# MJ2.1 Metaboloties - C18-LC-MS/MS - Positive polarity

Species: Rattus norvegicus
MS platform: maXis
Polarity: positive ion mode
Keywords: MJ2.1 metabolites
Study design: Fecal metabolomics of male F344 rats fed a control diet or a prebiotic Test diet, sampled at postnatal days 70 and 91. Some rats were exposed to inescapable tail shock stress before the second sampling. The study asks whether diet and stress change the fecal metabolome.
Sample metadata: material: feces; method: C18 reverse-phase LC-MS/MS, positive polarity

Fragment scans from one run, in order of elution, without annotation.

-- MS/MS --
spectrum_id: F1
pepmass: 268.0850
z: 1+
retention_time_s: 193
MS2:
171.0324(22)
189.0436(28)
207.1013(234)
227.0589(425)
245.0693(999)
246.0734(56)
249.1127(20)
263.0799(612)

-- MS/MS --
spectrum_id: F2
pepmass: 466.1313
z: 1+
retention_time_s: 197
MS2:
200.0590(29)
218.0495(23)
236.0594(98)
238.0748(23)
254.0697(426)
255.0734(27)
272.0804(69)
343.1326(313)
344.1357(31)
361.1434(999)
362.1472(79)
379.1541(454)
380.1570(44)
384.1597(28)
443.1158(56)

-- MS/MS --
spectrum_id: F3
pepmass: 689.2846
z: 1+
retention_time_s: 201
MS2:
83.0856(23)
126.0913(29)
180.1020(98)
271.1436(60)
285.1588(33)
287.1383(27)
299.1391(141)
329.1483(78)
343.1649(359)
344.1725(761)
345.1752(108)
464.2147(21)
466.2320(423)
467.2371(27)
469.2545(60)
565.2999(31)
591.3180(999)
592.3234(153)

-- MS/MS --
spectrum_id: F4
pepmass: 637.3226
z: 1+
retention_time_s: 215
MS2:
271.1438(43)
285.1578(23)
329.1501(24)
343.1653(352)
344.1731(999)
345.1773(92)
469.2572(98)
512.2392(66)
637.3229(313)

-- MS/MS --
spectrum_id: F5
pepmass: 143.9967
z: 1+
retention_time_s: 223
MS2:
56.9652(179)
62.9294(26)
70.0129(85)
79.0180(882)
84.9598(999)
88.0232(798)
89.0212(20)
90.0197(24)
97.0077(60)
97.0283(64)
102.9702(323)
116.0017(33)
120.0235(104)
120.9808(250)
121.9661(136)
122.0192(559)
134.0126(50)
138.9915(25)
143.9968(32)

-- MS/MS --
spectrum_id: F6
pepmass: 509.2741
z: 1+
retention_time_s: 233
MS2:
126.0914(32)
144.0808(331)
168.1019(125)
180.1019(999)
181.1055(43)
217.0973(116)
293.1857(62)
305.1850(69)

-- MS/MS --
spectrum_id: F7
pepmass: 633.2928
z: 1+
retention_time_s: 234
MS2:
134.0958(27)
140.0683(45)
180.1019(100)
181.1063(24)
199.2080(21)
211.8408(22)
224.0593(80)
254.0697(78)
278.0976(21)
339.1393(29)
341.1200(29)
383.1282(999)
384.1321(34)
401.1389(882)
402.1415(46)
424.1513(25)
464.2268(31)
508.2118(785)
509.2152(89)
633.2968(648)

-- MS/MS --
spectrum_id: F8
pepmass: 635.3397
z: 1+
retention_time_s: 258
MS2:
148.0733(142)
202.0837(378)
203.0886(25)
204.0632(114)
206.0788(146)
327.1674(171)
331.1624(999)
332.1656(86)
635.3425(135)

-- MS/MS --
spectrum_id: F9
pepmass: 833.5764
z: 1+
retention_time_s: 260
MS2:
81.0700(23)
95.0855(29)
121.1009(24)
125.0960(20)
131.0854(20)
135.1168(26)
145.1010(30)
147.1167(47)
157.1008(39)
159.1169(50)
161.1325(31)
163.1118(25)
175.1117(27)
177.1269(27)
181.1221(27)
185.1322(27)
189.1272(24)
193.1220(21)
197.1326(25)
211.1478(30)
225.1636(22)
311.1996(27)
317.2255(56)
325.2513(44)
335.2366(185)
343.2639(54)
353.2476(802)
354.2510(84)
355.2628(96)
371.2582(999)
372.2610(117)
373.2725(46)
389.2681(203)
390.2731(23)
407.2799(69)

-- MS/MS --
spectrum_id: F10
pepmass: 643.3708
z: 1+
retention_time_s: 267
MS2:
83.0856(65)
126.0910(86)
150.0912(105)
164.0707(21)
180.1020(132)
210.1124(999)
211.1161(52)
275.1747(112)
287.1374(36)
303.1696(137)
335.1394(21)
335.1958(524)
336.1990(44)
361.1766(53)
375.1375(75)
486.2571(100)
500.2211(112)

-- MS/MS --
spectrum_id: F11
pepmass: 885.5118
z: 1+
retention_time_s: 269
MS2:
94.8653(25)
168.1260(25)
180.1031(28)
213.9674(28)
343.1651(999)
344.1704(143)
468.2487(265)
532.4142(33)
593.3340(107)
635.3398(42)
689.6940(31)
760.4301(60)
885.5093(64)

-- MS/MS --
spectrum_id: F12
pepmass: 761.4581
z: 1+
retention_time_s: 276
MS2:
89.0598(35)
133.0858(23)
329.2485(31)
337.1766(311)
338.1818(22)
353.1280(36)
353.1722(999)
354.1753(115)
355.1881(772)
355.2446(105)
356.1905(89)
411.2510(29)
412.2554(29)
429.2607(461)
430.2646(181)
431.2771(499)
656.7507(20)

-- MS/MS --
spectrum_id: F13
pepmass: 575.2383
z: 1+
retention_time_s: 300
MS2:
83.0855(29)
89.0599(31)
109.1013(23)
126.0918(29)
128.0255(21)
133.0855(31)
140.0687(98)
204.9399(25)
227.2139(27)
312.0836(51)
330.0972(585)
443.9475(27)
450.1543(999)
451.1570(120)
539.3924(27)
575.2372(169)

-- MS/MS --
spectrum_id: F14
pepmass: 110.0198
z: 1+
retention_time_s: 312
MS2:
72.9373(22)
77.9988(54)
86.0064(34)
87.0040(999)
88.0040(37)
88.0231(23)
90.9476(25)
96.0092(122)
97.0094(28)

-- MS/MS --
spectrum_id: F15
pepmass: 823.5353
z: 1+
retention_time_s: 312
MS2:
81.0699(52)
128.8436(52)
254.3157(43)
261.1519(43)
261.9248(41)
357.2802(76)
369.9965(50)
386.3646(52)
405.7974(48)
413.2366(188)
431.2456(534)
432.2490(73)
435.2489(58)
449.2571(999)
450.2594(180)
642.0912(47)

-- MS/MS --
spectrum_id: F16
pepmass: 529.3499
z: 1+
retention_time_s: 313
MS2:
67.0547(12)
74.0964(11)
81.0699(15)
85.9102(11)
95.0857(11)
111.0799(13)
121.1021(13)
140.0681(509)
191.1053(14)
236.1242(15)
345.2390(38)
361.2330(15)
377.2285(17)
409.1839(19)
411.1991(114)
429.2093(216)
429.2991(15)
430.2098(25)
447.2172(86)
464.2198(14)
465.2185(25)
466.2231(15)
470.2346(56)
488.2318(14)
493.3282(45)
511.3462(143)
512.3432(19)
529.3544(999)

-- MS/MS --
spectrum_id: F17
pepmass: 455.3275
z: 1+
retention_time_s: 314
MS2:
95.0836(25)
107.0835(21)
109.0990(25)
121.0990(21)
149.0939(25)
253.1946(33)
393.3264(23)
413.2663(999)
414.2697(559)
415.2729(43)
437.3157(188)
438.3208(27)
455.3264(589)

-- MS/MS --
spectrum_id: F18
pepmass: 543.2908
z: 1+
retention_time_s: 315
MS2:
81.0699(35)
123.1162(38)
145.1013(33)
186.9088(36)
187.0411(38)
211.0936(261)
252.9358(34)
280.8842(34)
337.1758(50)
346.9954(37)
355.1882(999)
356.1898(78)
357.2790(44)
471.1381(44)
520.4211(45)
525.3156(189)
543.2983(632)

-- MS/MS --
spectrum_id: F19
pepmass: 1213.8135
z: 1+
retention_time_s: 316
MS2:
413.2293(71)
429.2311(207)
430.2347(42)
431.2458(109)
447.2416(999)
448.2451(273)
449.2527(105)
465.2509(52)
467.2691(28)
821.5223(178)
822.5253(74)
823.5389(86)

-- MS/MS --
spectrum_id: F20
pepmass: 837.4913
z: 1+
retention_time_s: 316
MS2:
95.0856(24)
105.0699(33)
107.0854(24)
133.1013(21)
145.1006(28)
159.1170(134)
161.1325(31)
173.1327(37)
337.2535(78)
355.2630(328)
356.2662(42)
373.2739(428)
374.2733(57)
407.1683(29)
409.1838(108)
411.1986(368)
412.1988(21)
427.1928(269)
428.2013(30)
429.2100(169)
445.2032(999)
445.2969(27)
446.2057(131)
447.2156(79)
463.2151(116)
695.5948(20)
783.4625(22)
819.4957(40)
837.5033(127)

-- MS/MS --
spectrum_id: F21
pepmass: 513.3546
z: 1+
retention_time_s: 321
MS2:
58.0384(14)
69.0702(14)
83.0855(16)
85.0651(15)
93.0695(19)
95.0853(15)
105.0695(16)
109.1005(16)
119.0847(15)
133.1012(16)
135.1165(19)
145.1016(18)
149.0960(26)
185.0958(20)
191.1052(14)
329.2459(30)
345.2408(83)
361.2338(51)
389.3547(13)
395.2244(20)
413.2371(210)
413.2969(22)
423.3269(21)
431.2469(392)
432.2493(25)
441.3347(16)
445.2309(25)
449.2575(213)
450.2600(24)
463.2354(22)
467.2662(155)
468.2691(24)
472.2682(19)
490.2853(18)
513.3597(999)

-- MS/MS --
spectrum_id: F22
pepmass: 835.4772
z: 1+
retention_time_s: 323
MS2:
86.0962(20)
285.1848(54)
299.1446(23)
345.1504(24)
353.1556(50)
355.1715(193)
355.2657(42)
356.1744(25)
359.1316(48)
361.1456(21)
371.1667(115)
373.1841(77)
377.1412(44)
385.1474(61)
387.1623(146)
407.1648(38)
409.1784(89)
413.2640(20)
415.1949(68)
427.1926(197)
443.2089(42)
444.2026(51)
445.2032(999)
446.2072(140)
463.2131(289)
464.2153(25)
817.4760(21)
835.4805(652)

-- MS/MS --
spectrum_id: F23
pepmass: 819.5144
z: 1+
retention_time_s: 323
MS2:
413.2668(27)
429.2396(999)
430.2423(110)
447.2416(131)
465.2515(76)
624.3677(59)
624.8759(57)
819.5055(86)

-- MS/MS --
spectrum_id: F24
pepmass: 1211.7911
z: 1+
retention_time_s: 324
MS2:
50.9815(22)
52.9479(22)
56.0250(22)
120.9301(27)
163.0685(29)
429.2295(322)
430.2378(121)
447.2414(999)
448.2454(285)
465.2519(773)
466.2542(253)
467.2563(46)
542.7330(35)
819.5079(721)
820.5112(616)
821.5157(234)
944.1037(34)
953.5475(32)
1126.7578(33)

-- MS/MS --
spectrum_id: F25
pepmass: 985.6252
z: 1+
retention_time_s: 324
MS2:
57.0137(36)
59.9164(39)
70.9541(42)
150.0909(53)
160.0714(44)
180.1023(70)
187.8274(47)
345.1799(105)
470.2636(104)
490.3322(70)
532.3423(217)
550.3505(999)
551.3535(76)
568.3641(104)
595.3475(273)
665.1875(51)
675.4352(406)
693.4473(252)
694.4498(56)

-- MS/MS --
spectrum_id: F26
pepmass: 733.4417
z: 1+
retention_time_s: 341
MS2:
59.0220(25)
81.0695(37)
173.1327(32)
220.0969(182)
244.0957(38)
246.0761(117)
252.2531(35)
258.9828(34)
264.0865(51)
291.3062(34)
335.0834(30)
384.2614(27)
572.3415(62)
590.3438(196)
608.3575(999)
609.3658(196)
733.4407(204)

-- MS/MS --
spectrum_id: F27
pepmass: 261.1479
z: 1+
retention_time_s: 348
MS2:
53.0350(46)
62.9800(43)
81.0699(60)
90.9769(80)
93.0702(70)
99.0442(355)
101.0597(217)
119.0854(363)
129.0539(59)
133.1011(204)
135.0804(272)
147.0805(777)
161.0964(118)
163.0755(59)
173.0957(81)
173.1332(112)
178.8773(48)
183.1168(95)
187.1118(60)
188.2048(60)
197.1321(222)
198.2148(55)
199.1114(305)
201.1274(390)
203.1103(51)
215.1433(479)
225.1282(196)
243.1379(979)
261.1503(999)

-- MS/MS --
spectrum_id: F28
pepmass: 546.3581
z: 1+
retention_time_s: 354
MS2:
62.0928(58)
71.9018(58)
119.0558(64)
190.9129(60)
206.8655(60)
347.9089(57)
461.7778(75)
546.3570(999)

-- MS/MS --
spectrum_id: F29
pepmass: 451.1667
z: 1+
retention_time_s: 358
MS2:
81.0701(36)
107.0854(28)
109.1017(30)
119.0857(189)
121.1013(27)
126.8630(23)
135.0801(35)
135.1165(25)
147.1168(29)
149.0968(26)
157.1010(37)
177.0359(288)
187.1482(40)
193.0311(29)
209.0261(174)
213.1655(24)
239.1052(49)
244.7563(26)
282.8948(25)
293.0938(24)
296.1912(30)
297.0932(34)
323.1090(31)
325.1255(39)
327.0688(41)
343.1361(37)
387.1248(267)
397.3095(126)
398.3146(39)
405.1357(924)
406.1384(50)
415.3203(97)
423.1461(184)
428.1516(999)
429.1556(152)
451.1696(44)

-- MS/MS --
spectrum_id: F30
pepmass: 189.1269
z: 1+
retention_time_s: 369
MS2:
62.9985(37)
88.9526(328)
121.9731(65)
166.0006(59)
168.8649(49)
172.0876(48)
174.1044(113)
189.1275(999)
